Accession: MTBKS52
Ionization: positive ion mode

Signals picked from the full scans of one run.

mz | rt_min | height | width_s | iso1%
406.341 | 16.38 | 4.2e1 | 5 | -
729.689 | 16.38 | 2.1e1 | 8 | -
711.665 | 16.38 | 1.9e1 | 6 | -
537.528 | 16.39 | 3.7e1 | 5 | -
102.089 | 16.39 | 2.7e1 | 8 | -
725.705 | 16.39 | 1.0e1 | 5 | -
658.623 | 16.40 | 6.2e1 | 7 | -
621.617 | 16.40 | 5.5e1 | 13 | -
553.564 | 16.40 | 4.6e1 | 7 | -
526.541 | 16.40 | 4.5e1 | 8 | -
656.624 | 16.40 | 4.3e1 | 4 | -
626.632 | 16.40 | 4.2e1 | 4 | -
696.645 | 16.40 | 3.0e1 | 4 | -
746.717 | 16.40 | 2.4e1 | 5 | -
730.731 | 16.40 | 2.0e1 | 5 | -
750.540 | 16.40 | 1.9e1 | 5 | -
541.584 | 16.40 | 1.6e1 | 4 | -
538.538 | 16.41 | 6.1e1 | 35 | -
664.678 | 16.41 | 6.0e1 | 13 | -
635.633 | 16.41 | 4.2e1 | 5 | -
629.579 | 16.41 | 3.3e1 | 6 | -
735.702 | 16.41 | 2.8e1 | 6 | -
832.647 | 16.41 | 2.7e1 | 3 | -
593.585 | 16.41 | 5.8e1 | 5 | -
591.568 | 16.41 | 5.3e1 | 3 | -
624.639 | 16.41 | 4.9e1 | 3 | -
182.194 | 16.41 | 4.1e1 | 13 | -
546.511 | 16.41 | 3.2e1 | 9 | -
341.273 | 16.41 | 1.8e1 | 9 | -
679.470 | 16.41 | 1.3e1 | 6 | -
682.658 | 16.42 | 4.1e1 | 9 | -
535.504 | 16.42 | 3.5e1 | 12 | -
413.283 | 16.42 | 3.2e1 | 10 | -
528.432 | 16.42 | 2.3e1 | 3 | -
479.444 | 16.42 | 2.2e1 | 4 | -
513.415 | 16.42 | 1.8e1 | 5 | -
541.462 | 16.42 | 1.5e1 | 5 | -
649.649 | 16.43 | 4.5e1 | 10 | -
637.624 | 16.43 | 4.5e1 | 5 | -
357.271 | 16.43 | 3.5e1 | 11 | -
